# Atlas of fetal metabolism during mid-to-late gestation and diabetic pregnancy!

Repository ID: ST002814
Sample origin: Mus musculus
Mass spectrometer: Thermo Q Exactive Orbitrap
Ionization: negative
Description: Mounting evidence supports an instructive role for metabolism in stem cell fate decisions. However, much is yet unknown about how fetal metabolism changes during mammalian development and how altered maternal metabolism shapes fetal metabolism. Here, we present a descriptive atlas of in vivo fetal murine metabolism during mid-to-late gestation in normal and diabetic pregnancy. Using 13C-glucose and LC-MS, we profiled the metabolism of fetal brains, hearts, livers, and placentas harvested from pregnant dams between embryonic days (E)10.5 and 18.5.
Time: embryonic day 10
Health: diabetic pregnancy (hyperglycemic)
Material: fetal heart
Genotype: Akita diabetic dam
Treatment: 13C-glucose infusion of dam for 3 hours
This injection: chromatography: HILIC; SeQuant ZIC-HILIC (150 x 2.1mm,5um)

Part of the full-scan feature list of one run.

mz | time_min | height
268.0717 | 13.52 | 3.1e4
360.8885 | 13.52 | 2.2e4
152.9705 | 13.52 | 1.7e4
184.9871 | 13.58 | 3.5e4
219.9399 | 13.58 | 3.2e4
290.0173 | 13.58 | 1.8e4
94.9685 | 13.58 | 1.5e4
74.9927 | 13.64 | 8.2e4
132.9835 | 13.64 | 2.8e4
182.9570 | 13.71 | 9.3e4
225.0041 | 13.71 | 5.8e4
194.9400 | 13.71 | 3.0e4
150.9373 | 13.71 | 1.8e4
76.9903 | 13.71 | 1.4e4
241.9945 | 13.76 | 2.6e4
168.9482 | 13.76 | 1.7e4
94.9920 | 13.88 | 2.2e5
78.9579 | 13.88 | 4.7e4
218.9718 | 13.88 | 1.5e4
236.9217 | 13.88 | 1.5e4
260.8742 | 13.94 | 1.6e5
282.8562 | 13.94 | 4.8e4
342.8659 | 13.94 | 1.5e4
322.8486 | 13.94 | 1.5e4
358.8509 | 13.94 | 1.5e4
278.8722 | 13.94 | 1.5e4
294.8499 | 13.94 | 1.4e4
280.8610 | 13.94 | 1.2e4
118.9413 | 14.00 | 7.4e4
252.9995 | 14.00 | 2.5e4
138.9315 | 14.00 | 2.2e4
300.8541 | 14.00 | 2.1e4
276.8480 | 14.00 | 1.8e4
378.8438 | 14.00 | 1.6e4
174.9408 | 14.00 | 1.6e4
358.8386 | 14.06 | 3.3e4
215.0472 | 14.06 | 1.7e4
158.9247 | 14.12 | 1.3e5
340.8404 | 14.12 | 1.3e5
182.9897 | 14.12 | 1.0e5
182.9798 | 14.12 | 3.1e4
320.8632 | 14.12 | 1.4e4
356.8053 | 14.12 | 1.3e4
94.9920 | 14.17 | 2.6e5
362.8227 | 14.17 | 4.3e4
178.9148 | 14.17 | 2.7e4
380.8208 | 14.17 | 2.3e4
180.9889 | 14.17 | 2.2e4
174.9175 | 14.17 | 1.6e4
186.9040 | 14.17 | 1.6e4
384.8045 | 14.17 | 1.4e4
182.9360 | 14.24 | 1.3e5
182.9929 | 14.24 | 8.3e4
184.9326 | 14.24 | 4.0e4
94.9692 | 14.24 | 1.8e4
258.8922 | 14.30 | 2.1e4
226.9948 | 14.30 | 1.9e4
156.9391 | 14.30 | 1.9e4
165.9427 | 14.35 | 2.0e4
184.9261 | 14.35 | 1.3e4
140.9648 | 14.41 | 1.6e5
183.0289 | 14.41 | 1.2e5
235.9537 | 14.41 | 4.6e4
182.9999 | 14.41 | 2.7e4
172.9761 | 14.41 | 2.3e4
214.9337 | 14.41 | 2.0e4
154.9466 | 14.47 | 6.3e4
134.9602 | 14.47 | 5.3e4
172.9168 | 14.47 | 2.5e4
242.9787 | 14.47 | 1.7e4
237.0917 | 14.47 | 1.5e4
416.8348 | 14.47 | 1.4e4
256.8910 | 14.53 | 2.3e4
94.9920 | 14.59 | 3.2e5
250.9481 | 14.59 | 2.0e5
328.9256 | 14.59 | 1.5e5
250.0371 | 14.59 | 7.2e4
406.9031 | 14.59 | 6.7e4
148.9611 | 14.59 | 3.4e4
392.8646 | 14.59 | 2.9e4
184.8961 | 14.59 | 2.8e4
329.9250 | 14.59 | 2.4e4
330.9226 | 14.59 | 1.4e4
172.9698 | 14.64 | 1.7e5
182.9570 | 14.64 | 9.5e4
206.0466 | 14.64 | 8.2e4
332.8973 | 14.64 | 3.1e4
188.9542 | 14.64 | 2.8e4
414.8458 | 14.64 | 2.8e4
142.9624 | 14.64 | 2.4e4
251.9476 | 14.64 | 2.1e4
190.9186 | 14.64 | 2.0e4
305.9949 | 14.64 | 1.7e4
212.9504 | 14.64 | 1.5e4
198.9086 | 14.70 | 1.6e4
156.9425 | 14.76 | 2.3e5
90.9703 | 14.76 | 2.3e5
314.8868 | 14.76 | 8.4e4
398.8249 | 14.76 | 7.3e4
154.9591 | 14.76 | 4.6e4
280.9045 | 14.76 | 3.8e4
158.9754 | 14.76 | 2.9e4
209.8930 | 14.76 | 2.2e4
420.8070 | 14.76 | 1.5e4
152.9829 | 14.76 | 1.4e4
214.9395 | 14.76 | 1.3e4
78.9579 | 14.82 | 3.6e4
372.8773 | 14.82 | 2.0e4
234.9327 | 14.82 | 2.0e4
252.9444 | 14.82 | 1.8e4
315.8860 | 14.82 | 1.4e4
270.8935 | 14.82 | 1.4e4
182.8974 | 14.88 | 1.1e5
184.8933 | 14.88 | 3.3e4
436.8275 | 14.88 | 1.2e4
254.9195 | 14.93 | 1.3e5
183.0286 | 14.93 | 1.1e5
354.8795 | 14.93 | 5.0e4
182.9473 | 14.93 | 4.0e4
336.8691 | 14.93 | 3.3e4
255.9191 | 14.93 | 1.5e4
290.0299 | 14.99 | 4.4e4
141.9656 | 14.99 | 2.4e4
238.9488 | 14.99 | 1.9e4
280.8738 | 14.99 | 1.6e4
156.9545 | 14.99 | 1.3e4
227.9160 | 15.05 | 2.2e4
224.9478 | 15.05 | 2.0e4
346.8777 | 15.05 | 1.9e4
231.9153 | 15.05 | 1.7e4
296.8831 | 15.05 | 1.4e4
222.9151 | 15.11 | 1.8e5
294.9121 | 15.11 | 3.5e4
344.8533 | 15.11 | 2.4e4
182.9845 | 15.11 | 1.5e4
304.8611 | 15.11 | 1.4e4
184.9283 | 15.11 | 1.3e4
184.9897 | 15.17 | 2.6e4
114.9507 | 15.17 | 2.5e4
276.9020 | 15.17 | 2.4e4
346.8452 | 15.17 | 1.3e4
180.9577 | 15.23 | 1.4e5
194.9521 | 15.23 | 1.0e5
182.9313 | 15.23 | 8.0e4
306.8978 | 15.23 | 4.7e4
189.9583 | 15.23 | 2.8e4
185.0295 | 15.23 | 2.2e4
229.9510 | 15.23 | 1.9e4
240.8901 | 15.23 | 1.8e4
460.8439 | 15.23 | 1.8e4
280.8827 | 15.23 | 1.7e4
220.8871 | 15.23 | 1.6e4
308.8825 | 15.23 | 1.5e4
422.8431 | 15.23 | 1.3e4
235.9047 | 15.23 | 1.2e4
184.9376 | 15.23 | 1.2e4
282.9060 | 15.23 | 1.2e4
206.9372 | 15.28 | 3.7e4
272.0193 | 15.28 | 2.6e4
260.8802 | 15.28 | 1.9e4
442.8329 | 15.28 | 1.6e4
258.9483 | 15.28 | 1.5e4
271.9084 | 15.28 | 1.5e4
206.9111 | 15.28 | 1.4e4
450.8174 | 15.28 | 1.3e4
204.9131 | 15.34 | 2.3e5
246.9302 | 15.34 | 1.6e5
154.9466 | 15.34 | 4.2e4
288.8960 | 15.34 | 3.6e4
234.9450 | 15.34 | 3.6e4
342.8734 | 15.34 | 2.9e4
260.9238 | 15.34 | 2.4e4
156.9513 | 15.34 | 1.8e4
103.0139 | 15.34 | 1.6e4
326.8520 | 15.34 | 1.3e4
244.9061 | 15.40 | 1.7e5
328.8795 | 15.40 | 1.1e5
312.9024 | 15.40 | 9.1e4
224.9157 | 15.40 | 9.0e4
312.0117 | 15.40 | 7.2e4
264.9089 | 15.40 | 6.9e4
262.9084 | 15.40 | 6.4e4
377.9836 | 15.40 | 4.1e4
300.9173 | 15.40 | 4.0e4
286.9229 | 15.40 | 3.0e4
448.8377 | 15.40 | 2.8e4
426.8569 | 15.40 | 2.7e4
247.9122 | 15.40 | 2.6e4
410.8250 | 15.40 | 2.0e4
332.8741 | 15.40 | 1.7e4
316.8936 | 15.40 | 1.6e4
246.9042 | 15.40 | 1.3e4
310.8782 | 15.46 | 1.5e5
416.8426 | 15.46 | 1.5e5
394.8508 | 15.46 | 1.0e5
418.8666 | 15.46 | 5.9e4
434.8431 | 15.46 | 5.8e4
370.8734 | 15.46 | 5.4e4
352.8947 | 15.46 | 5.3e4
239.9297 | 15.46 | 4.8e4
